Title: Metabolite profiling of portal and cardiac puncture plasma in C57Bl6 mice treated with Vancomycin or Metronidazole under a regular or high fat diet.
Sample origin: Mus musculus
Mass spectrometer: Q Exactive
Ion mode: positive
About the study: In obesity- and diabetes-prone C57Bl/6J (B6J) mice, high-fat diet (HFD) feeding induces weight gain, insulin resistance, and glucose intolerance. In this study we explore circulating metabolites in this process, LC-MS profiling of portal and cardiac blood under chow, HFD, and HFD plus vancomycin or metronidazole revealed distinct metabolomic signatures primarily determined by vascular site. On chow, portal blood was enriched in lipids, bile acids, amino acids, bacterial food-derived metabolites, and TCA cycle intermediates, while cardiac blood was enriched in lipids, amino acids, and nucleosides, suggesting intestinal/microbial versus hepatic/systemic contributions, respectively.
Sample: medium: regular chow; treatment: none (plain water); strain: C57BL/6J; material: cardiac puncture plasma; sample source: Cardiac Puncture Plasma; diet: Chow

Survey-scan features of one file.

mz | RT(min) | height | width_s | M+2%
140.999 | 0.34 | 2.0e6 | 2 | -
204.048 | 0.35 | 1.7e6 | 89 | 5
186.195 | 0.35 | 6.2e5 | 2 | -
212.211 | 0.35 | 5.6e5 | 2 | -
156.149 | 0.35 | 3.8e5 | 2 | -
758.561 | 0.35 | 3.2e5 | 2 | -
188.211 | 0.35 | 3.1e5 | 2 | -
118.085 | 0.35 | 2.3e5 | 1 | -
171.184 | 0.35 | 1.9e6 | 2 | -
141.138 | 0.35 | 1.6e6 | 1 | -
144.137 | 0.35 | 1.6e6 | 3 | -
242.257 | 0.35 | 1.5e6 | 2 | -
240.241 | 0.35 | 1.4e6 | 2 | -
199.216 | 0.35 | 1.3e6 | 2 | 10
117.138 | 0.35 | 1.2e6 | 2 | -
111.091 | 0.35 | 9.0e5 | 1 | -
118.122 | 0.35 | 8.2e5 | 1 | -
130.158 | 0.35 | 5.2e5 | 1 | -
87.091 | 0.35 | 4.3e5 | 2 | -
184.180 | 0.35 | 4.2e5 | 2 | -
118.064 | 0.35 | 4.2e5 | 3 | -
102.124 | 0.35 | 4.1e5 | 1 | -
102.131 | 0.35 | 4.0e5 | 1 | -
88.075 | 0.35 | 3.5e5 | 3 | -
116.106 | 0.35 | 3.5e5 | 4 | -
212.073 | 0.35 | 3.5e5 | 3 | 39
104.106 | 0.35 | 3.4e5 | 1 | -
216.242 | 0.35 | 3.4e5 | 1 | -
157.169 | 0.35 | 3.3e5 | 2 | -
187.216 | 0.35 | 3.2e5 | 2 | -
101.119 | 0.35 | 3.0e5 | 2 | -
146.153 | 0.35 | 3.0e5 | 1 | -
187.179 | 0.35 | 2.8e5 | 2 | -
143.958 | 0.35 | 2.5e5 | 40 | -
244.273 | 0.35 | 2.3e5 | 1 | -
126.021 | 0.35 | 2.2e5 | 1 | -
284.204 | 0.36 | 5.6e5 | 5 | -
328.230 | 0.36 | 2.2e5 | 3 | -
786.593 | 0.36 | 2.1e5 | 3 | 47
240.179 | 0.37 | 1.1e6 | 9 | -
163.132 | 0.37 | 1.0e6 | 11 | -
135.101 | 0.38 | 4.2e5 | 8 | -
103.130 | 0.40 | 8.7e5 | 1 | -
196.153 | 0.41 | 5.9e5 | 24 | -
103.130 | 0.41 | 7.1e5 | 1 | -
296.043 | 0.42 | 5.5e5 | 13 | -
103.130 | 0.44 | 5.6e5 | 5 | -
111.020 | 0.47 | 3.5e5 | 6 | -
131.533 | 0.48 | 3.1e5 | 5 | -
100.075 | 0.52 | 2.3e5 | 12 | -
100.111 | 0.54 | 2.9e5 | 19 | -
128.143 | 0.55 | 3.1e5 | 6 | -
163.132 | 0.57 | 9.0e5 | 11 | -
171.148 | 0.57 | 5.4e5 | 5 | -
131.533 | 0.59 | 3.7e5 | 3 | -
144.981 | 0.60 | 5.0e5 | 15 | 71
131.533 | 0.60 | 3.4e5 | 1 | -
131.533 | 0.63 | 3.6e5 | 3 | -
130.060 | 0.65 | 3.7e5 | 14 | -
135.101 | 0.66 | 2.8e5 | 2 | -
100.075 | 0.67 | 2.3e5 | 11 | -
131.533 | 0.67 | 3.7e5 | 3 | -
145.169 | 0.71 | 2.9e5 | 14 | -
86.096 | 0.71 | 3.5e5 | 2 | -
135.101 | 0.71 | 3.1e5 | 3 | -
114.091 | 0.71 | 2.4e5 | 24 | -
79.021 | 0.72 | 9.7e5 | 27 | -
171.148 | 0.73 | 6.0e5 | 13 | -
131.533 | 0.73 | 3.8e5 | 2 | -
100.075 | 0.75 | 2.2e5 | 6 | -
163.132 | 0.75 | 8.4e5 | 7 | -
111.020 | 0.75 | 4.6e5 | 16 | -
131.533 | 0.75 | 3.8e5 | 6 | -
74.096 | 0.76 | 1.5e6 | 3 | -
130.060 | 0.76 | 4.7e5 | 8 | -
111.020 | 0.79 | 4.6e5 | 5 | -
135.101 | 0.81 | 2.9e5 | 43 | -
163.132 | 0.85 | 8.2e5 | 1 | -
171.148 | 0.85 | 5.5e5 | 2 | -
226.011 | 0.85 | 4.4e5 | 61 | -
139.987 | 0.87 | 2.6e5 | 64 | -
171.148 | 0.88 | 5.4e5 | 2 | -
184.984 | 0.88 | 1.6e6 | 65 | 38
130.060 | 0.88 | 5.0e5 | 6 | -
173.077 | 0.88 | 3.9e5 | 20 | -
102.127 | 0.88 | 2.9e5 | 33 | -
131.533 | 0.89 | 4.1e5 | 3 | -
131.533 | 0.91 | 3.8e5 | 1 | -
100.075 | 0.91 | 2.2e5 | 6 | -
130.060 | 0.91 | 5.0e5 | 1 | -
144.981 | 0.92 | 4.8e5 | 8 | -
163.132 | 0.93 | 8.7e5 | 6 | -
223.987 | 0.93 | 4.6e5 | 36 | -
130.060 | 0.94 | 5.2e5 | 1 | -
140.995 | 0.95 | 2.9e5 | 65 | -
100.075 | 0.96 | 2.4e5 | 23 | -
194.065 | 0.98 | 3.1e5 | 6 | -
163.132 | 0.99 | 8.7e5 | 2 | -
177.038 | 0.99 | 4.1e5 | 6 | -
255.063 | 0.99 | 4.2e5 | 6 | -
340.082 | 1.02 | 3.7e5 | 6 | -
223.073 | 1.02 | 6.6e5 | 5 | -
243.100 | 1.03 | 5.1e5 | 6 | -
264.052 | 1.03 | 3.3e5 | 7 | -
154.049 | 1.03 | 2.1e5 | 7 | -
206.047 | 1.04 | 2.6e5 | 6 | -
134.059 | 1.04 | 1.5e6 | 7 | -
111.020 | 1.04 | 5.1e5 | 30 | -
250.036 | 1.06 | 7.2e5 | 7 | 5
288.015 | 1.06 | 2.3e5 | 7 | -
250.986 | 1.09 | 1.4e6 | 16 | -
369.349 | 1.09 | 9.3e5 | 5 | -
282.008 | 1.09 | 4.8e5 | 6 | -
162.054 | 1.10 | 2.4e5 | 7 | -
275.256 | 1.11 | 2.0e5 | 6 | -
168.122 | 1.12 | 4.3e5 | 50 | -
292.282 | 1.12 | 2.1e5 | 6 | -
131.533 | 1.14 | 4.6e5 | 13 | -
114.091 | 1.14 | 2.4e5 | 21 | -
151.096 | 1.14 | 2.0e6 | 52 | -
131.533 | 1.17 | 5.3e5 | 7 | -
364.339 | 1.18 | 5.1e5 | 4 | -
416.265 | 1.18 | 4.2e5 | 5 | -
336.308 | 1.18 | 3.8e5 | 5 | -
444.296 | 1.18 | 2.4e5 | 5 | -
171.148 | 1.20 | 6.0e5 | 9 | -
296.043 | 1.20 | 3.2e5 | 8 | -
473.954 | 1.20 | 3.2e5 | 3 | -
189.061 | 1.20 | 2.9e5 | 4 | -
519.012 | 1.20 | 2.7e5 | 3 | -
146.055 | 1.20 | 2.4e5 | 4 | -
241.002 | 1.20 | 7.1e5 | 6 | -
144.981 | 1.21 | 2.4e5 | 9 | -
130.060 | 1.22 | 6.3e5 | 12 | -
196.125 | 1.22 | 2.4e5 | 72 | -
201.975 | 1.23 | 3.4e5 | 7 | -
85.039 | 1.23 | 2.8e5 | 48 | -
256.174 | 1.24 | 3.9e5 | 74 | -
195.122 | 1.25 | 2.7e6 | 74 | -
163.132 | 1.25 | 8.4e5 | 18 | -
212.148 | 1.25 | 2.1e5 | 71 | -
408.365 | 1.28 | 2.8e5 | 4 | -
488.322 | 1.28 | 2.3e5 | 5 | -
460.291 | 1.29 | 2.9e5 | 6 | -
173.077 | 1.30 | 2.1e5 | 11 | -
239.147 | 1.31 | 9.0e5 | 75 | -
114.986 | 1.33 | 4.1e5 | 2 | -
171.148 | 1.34 | 5.0e5 | 5 | -
114.986 | 1.36 | 6.6e5 | 2 | -
140.106 | 1.37 | 2.4e5 | 63 | -
217.103 | 1.37 | 2.4e5 | 11 | -
114.986 | 1.39 | 7.9e5 | 2 | -
504.792 | 1.39 | 2.1e5 | 5 | -
506.790 | 1.40 | 4.2e5 | 6 | -
508.788 | 1.40 | 3.9e5 | 6 | -
308.889 | 1.40 | 2.7e5 | 6 | -
310.887 | 1.40 | 7.9e5 | 6 | -
116.984 | 1.40 | 7.7e5 | 6 | -
312.885 | 1.40 | 7.3e5 | 6 | -
314.883 | 1.40 | 2.4e5 | 6 | -
409.837 | 1.40 | 2.2e5 | 6 | -
163.132 | 1.41 | 7.2e5 | 5 | -
111.020 | 1.42 | 5.1e5 | 4 | -
112.017 | 1.42 | 2.5e5 | 27 | -
300.199 | 1.45 | 4.1e5 | 76 | -
86.096 | 1.45 | 2.9e5 | 2 | -
504.317 | 1.47 | 2.0e5 | 3 | -
424.360 | 1.47 | 2.0e5 | 3 | -
295.224 | 1.51 | 9.0e5 | 6 | -
311.219 | 1.51 | 2.7e5 | 5 | -
319.224 | 1.51 | 2.7e5 | 6 | -
696.587 | 1.51 | 2.6e5 | 5 | 39
368.337 | 1.51 | 2.1e5 | 6 | -
277.214 | 1.51 | 2.6e5 | 6 | -
293.209 | 1.52 | 3.1e5 | 8 | -
243.209 | 1.52 | 2.1e5 | 6 | -
161.132 | 1.52 | 3.2e5 | 6 | -
175.147 | 1.53 | 2.3e5 | 7 | -
397.380 | 1.53 | 2.4e5 | 7 | -
688.596 | 1.54 | 1.4e6 | 6 | -
666.613 | 1.54 | 1.1e6 | 6 | -
532.436 | 1.54 | 7.2e5 | 4 | -
776.224 | 1.54 | 5.2e5 | 4 | 55
634.536 | 1.54 | 4.0e5 | 5 | -
610.179 | 1.54 | 4.0e5 | 4 | 39
684.549 | 1.54 | 3.5e5 | 5 | 29
708.505 | 1.54 | 2.3e5 | 6 | -
684.197 | 1.54 | 2.3e5 | 4 | -
147.116 | 1.54 | 2.1e5 | 6 | -
680.474 | 1.54 | 2.4e6 | 4 | 13
702.207 | 1.54 | 8.3e5 | 3 | 52
536.162 | 1.54 | 7.3e5 | 3 | 25
682.534 | 1.54 | 7.0e5 | 4 | -
367.333 | 1.54 | 6.8e5 | 7 | -
383.364 | 1.54 | 5.8e5 | 7 | 6
658.536 | 1.54 | 5.2e5 | 5 | -
656.520 | 1.54 | 5.0e5 | 5 | -
516.424 | 1.54 | 4.0e5 | 4 | -
636.551 | 1.54 | 3.8e5 | 5 | -
219.173 | 1.54 | 3.6e5 | 6 | -
638.332 | 1.54 | 3.2e5 | 5 | 10
515.410 | 1.54 | 2.6e5 | 5 | -
544.454 | 1.54 | 2.3e5 | 4 | -
73.715 | 1.54 | 1.9e5 | 4 | -
628.189 | 1.55 | 1.1e6 | 3 | 38
698.602 | 1.55 | 2.4e5 | 5 | -
621.305 | 1.55 | 2.3e5 | 4 | -
667.617 | 1.56 | 5.8e5 | 6 | -
554.172 | 1.57 | 8.3e5 | 3 | 31
590.477 | 1.57 | 2.7e5 | 3 | -
371.098 | 1.58 | 1.1e6 | 4 | 20
371.313 | 1.58 | 7.8e5 | 4 | -
223.062 | 1.58 | 5.5e5 | 5 | -
682.357 | 1.58 | 5.0e5 | 5 | 8
576.462 | 1.58 | 3.5e5 | 3 | -
488.392 | 1.58 | 2.9e5 | 5 | -
637.300 | 1.58 | 2.9e6 | 5 | -
391.281 | 1.58 | 1.9e6 | 4 | 4
419.313 | 1.58 | 6.1e5 | 4 | -
531.271 | 1.58 | 5.7e5 | 4 | 8
468.387 | 1.58 | 4.1e5 | 3 | -
393.203 | 1.58 | 3.9e5 | 4 | -
447.344 | 1.58 | 3.2e5 | 5 | -
72.701 | 1.58 | 2.9e5 | 5 | -
548.298 | 1.59 | 4.8e5 | 4 | 11
409.181 | 1.59 | 2.3e5 | 4 | -
475.376 | 1.59 | 2.0e5 | 6 | -
363.250 | 1.59 | 5.9e5 | 4 | -
445.117 | 1.59 | 2.4e5 | 5 | 26
377.226 | 1.60 | 5.6e5 | 4 | 10
297.080 | 1.60 | 3.2e5 | 4 | -
463.128 | 1.60 | 3.2e5 | 4 | 21
474.376 | 1.60 | 2.6e5 | 5 | -
639.306 | 1.60 | 2.5e5 | 6 | -
448.398 | 1.60 | 2.0e5 | 4 | -
460.360 | 1.61 | 4.1e5 | 4 | -
172.114 | 1.61 | 1.8e6 | 5 | -
420.329 | 1.62 | 7.5e5 | 4 | -
446.345 | 1.62 | 3.7e5 | 4 | -
367.282 | 1.62 | 2.7e5 | 4 | -
279.230 | 1.62 | 5.7e5 | 7 | -
429.319 | 1.62 | 2.4e5 | 4 | -
720.473 | 1.62 | 2.4e5 | 3 | -
788.280 | 1.62 | 2.0e5 | 4 | -
432.329 | 1.62 | 2.3e6 | 3 | 5
718.467 | 1.62 | 2.1e6 | 3 | -
415.303 | 1.62 | 2.0e6 | 3 | -
516.350 | 1.62 | 9.3e5 | 4 | -
149.023 | 1.62 | 8.3e5 | 6 | -
558.396 | 1.62 | 6.7e5 | 4 | -
544.382 | 1.62 | 5.6e5 | 4 | -
518.367 | 1.62 | 4.8e5 | 5 | -
204.086 | 1.62 | 4.6e5 | 6 | -
353.118 | 1.62 | 3.4e5 | 4 | -
251.045 | 1.62 | 3.3e5 | 3 | -
732.483 | 1.62 | 2.6e5 | 4 | -
437.285 | 1.62 | 2.3e5 | 3 | -
251.199 | 1.62 | 2.3e5 | 7 | -
746.498 | 1.62 | 2.2e5 | 4 | -
182.080 | 1.63 | 1.6e6 | 3 | -
556.271 | 1.63 | 7.6e5 | 3 | -
413.287 | 1.63 | 4.9e5 | 4 | -
418.314 | 1.63 | 4.4e5 | 3 | -
668.250 | 1.63 | 4.0e5 | 3 | -
397.292 | 1.63 | 3.9e5 | 4 | -
349.271 | 1.63 | 3.6e5 | 3 | -
401.287 | 1.63 | 3.4e5 | 4 | -
618.416 | 1.63 | 2.9e5 | 3 | -
489.208 | 1.63 | 2.6e5 | 3 | -
518.402 | 1.63 | 2.5e5 | 4 | -
313.141 | 1.63 | 2.4e5 | 3 | -
502.334 | 1.63 | 2.7e6 | 3 | -
404.298 | 1.63 | 1.1e6 | 3 | -
337.141 | 1.63 | 6.3e5 | 3 | -
299.256 | 1.63 | 5.9e5 | 4 | -
150.054 | 1.63 | 5.8e5 | 3 | -
512.283 | 1.63 | 4.2e5 | 2 | -
345.254 | 1.63 | 2.5e5 | 3 | -
171.137 | 1.63 | 2.2e5 | 5 | -
220.135 | 1.63 | 2.0e5 | 3 | -
163.074 | 1.64 | 2.9e6 | 3 | -
690.436 | 1.64 | 1.9e6 | 3 | 10
506.236 | 1.64 | 1.6e6 | 3 | -
343.151 | 1.64 | 1.2e6 | 3 | -
430.313 | 1.64 | 1.0e6 | 3 | -
719.471 | 1.64 | 9.2e5 | 3 | -
227.199 | 1.64 | 7.0e5 | 4 | -
704.452 | 1.64 | 6.9e5 | 3 | -
790.524 | 1.64 | 6.8e5 | 3 | -
279.157 | 1.64 | 6.8e5 | 3 | -
116.052 | 1.64 | 5.7e5 | 4 | -
360.178 | 1.64 | 5.6e5 | 3 | -
590.386 | 1.64 | 5.2e5 | 4 | -
390.282 | 1.64 | 5.1e5 | 3 | -
490.371 | 1.64 | 4.7e5 | 4 | -
387.271 | 1.64 | 4.4e5 | 3 | -
576.372 | 1.64 | 3.7e5 | 5 | -
532.380 | 1.64 | 3.7e5 | 4 | -
289.235 | 1.64 | 2.8e5 | 3 | -
414.225 | 1.64 | 2.7e5 | 3 | -
702.436 | 1.64 | 2.6e5 | 4 | -
353.136 | 1.64 | 2.4e5 | 3 | -
205.085 | 1.64 | 2.2e5 | 3 | -
156.137 | 1.64 | 2.0e5 | 3 | -
469.386 | 1.64 | 1.9e5 | 5 | -
776.508 | 1.64 | 3.0e6 | 3 | 11
531.405 | 1.64 | 2.4e6 | 3 | 5
321.164 | 1.64 | 8.6e5 | 3 | -
199.168 | 1.64 | 5.6e5 | 4 | -
281.245 | 1.64 | 4.4e5 | 5 | -
716.452 | 1.64 | 4.3e5 | 3 | -
416.298 | 1.64 | 4.0e5 | 2 | -
604.402 | 1.64 | 3.8e5 | 4 | -
402.281 | 1.64 | 3.8e5 | 3 | -
373.256 | 1.64 | 3.7e5 | 3 | -
445.365 | 1.64 | 3.4e5 | 7 | -
504.278 | 1.64 | 2.1e5 | 3 | -
676.421 | 1.65 | 9.8e5 | 3 | 10
762.492 | 1.65 | 8.6e5 | 3 | 12
341.350 | 1.65 | 8.5e5 | 3 | -
688.420 | 1.65 | 3.5e5 | 4 | -
376.267 | 1.65 | 3.4e5 | 3 | -
269.097 | 1.65 | 3.4e5 | 2 | -
330.261 | 1.65 | 2.7e5 | 4 | -
674.405 | 1.65 | 2.1e5 | 4 | -
748.477 | 1.65 | 1.1e6 | 3 | 14
662.406 | 1.65 | 1.0e6 | 3 | -
184.096 | 1.65 | 5.0e5 | 3 | -
164.033 | 1.65 | 4.3e5 | 3 | -
443.309 | 1.65 | 3.3e5 | 3 | -
225.184 | 1.65 | 2.5e5 | 5 | -
562.356 | 1.65 | 2.5e5 | 5 | -
358.199 | 1.66 | 6.1e5 | 3 | -
149.059 | 1.66 | 5.5e5 | 3 | -
264.052 | 1.66 | 5.2e5 | 3 | -
144.981 | 1.66 | 4.2e5 | 1 | -
442.168 | 1.66 | 3.9e5 | 4 | -
359.240 | 1.66 | 3.5e5 | 4 | -
620.487 | 1.66 | 3.0e5 | 3 | -
86.096 | 1.66 | 2.8e5 | 2 | -
269.246 | 1.66 | 2.3e5 | 5 | -
297.240 | 1.66 | 2.3e5 | 5 | -
315.120 | 1.66 | 2.3e5 | 4 | -
429.282 | 1.66 | 2.1e5 | 9 | -
446.307 | 1.66 | 1.1e6 | 5 | -
606.472 | 1.66 | 6.4e5 | 4 | -
223.168 | 1.66 | 6.1e5 | 6 | -
734.462 | 1.66 | 4.7e5 | 4 | -
559.380 | 1.66 | 4.1e5 | 3 | -
578.255 | 1.66 | 4.1e5 | 5 | -
452.334 | 1.66 | 2.5e5 | 4 | -
734.270 | 1.66 | 2.3e5 | 3 | -
303.229 | 1.66 | 2.1e5 | 5 | -
332.147 | 1.66 | 1.9e5 | 3 | -
221.152 | 1.66 | 6.4e5 | 6 | -
648.390 | 1.66 | 5.7e5 | 4 | -
504.351 | 1.66 | 4.9e5 | 5 | -
590.422 | 1.66 | 3.4e5 | 4 | -
487.323 | 1.66 | 2.4e5 | 3 | -
473.308 | 1.67 | 1.2e6 | 3 | -
691.615 | 1.67 | 9.3e5 | 3 | -
666.613 | 1.67 | 8.0e5 | 4 | -
265.178 | 1.67 | 3.5e5 | 9 | -
455.297 | 1.67 | 3.1e5 | 3 | -
385.343 | 1.67 | 2.9e5 | 4 | -
476.355 | 1.67 | 2.6e5 | 4 | -
490.335 | 1.67 | 1.8e6 | 4 | -
634.375 | 1.67 | 5.4e5 | 3 | -
720.446 | 1.67 | 3.3e5 | 5 | -
576.406 | 1.68 | 2.3e6 | 4 | 7
476.319 | 1.68 | 1.8e6 | 4 | 5
459.292 | 1.68 | 1.3e6 | 4 | -
223.987 | 1.68 | 7.8e5 | 7 | -
285.092 | 1.68 | 3.3e5 | 4 | -
614.239 | 1.68 | 2.8e5 | 5 | -
432.292 | 1.68 | 2.5e5 | 4 | -
527.354 | 1.68 | 2.1e5 | 5 | -
165.090 | 1.68 | 2.0e5 | 4 | -
383.364 | 1.68 | 1.8e6 | 2 | -
502.241 | 1.68 | 9.2e5 | 4 | -
397.380 | 1.68 | 8.0e5 | 2 | -
667.616 | 1.68 | 4.6e5 | 3 | -
383.328 | 1.68 | 3.9e5 | 14 | -
175.147 | 1.68 | 3.3e5 | 2 | -
441.282 | 1.68 | 3.1e5 | 4 | -
243.209 | 1.68 | 3.0e5 | 3 | -
149.132 | 1.68 | 2.3e5 | 4 | -
147.116 | 1.68 | 2.0e5 | 3 | -
553.332 | 1.69 | 2.7e6 | 3 | -
467.259 | 1.69 | 1.8e6 | 3 | -
562.391 | 1.69 | 1.5e6 | 4 | 8
545.365 | 1.69 | 4.5e5 | 4 | -
135.116 | 1.69 | 3.6e5 | 4 | -
381.349 | 1.69 | 2.7e5 | 2 | -
121.100 | 1.69 | 2.4e5 | 3 | -
161.132 | 1.69 | 4.1e5 | 4 | -
513.339 | 1.70 | 2.7e6 | 4 | 6
391.282 | 1.70 | 2.2e6 | 3 | -
373.271 | 1.70 | 1.3e6 | 3 | -
432.265 | 1.70 | 5.8e5 | 1 | -
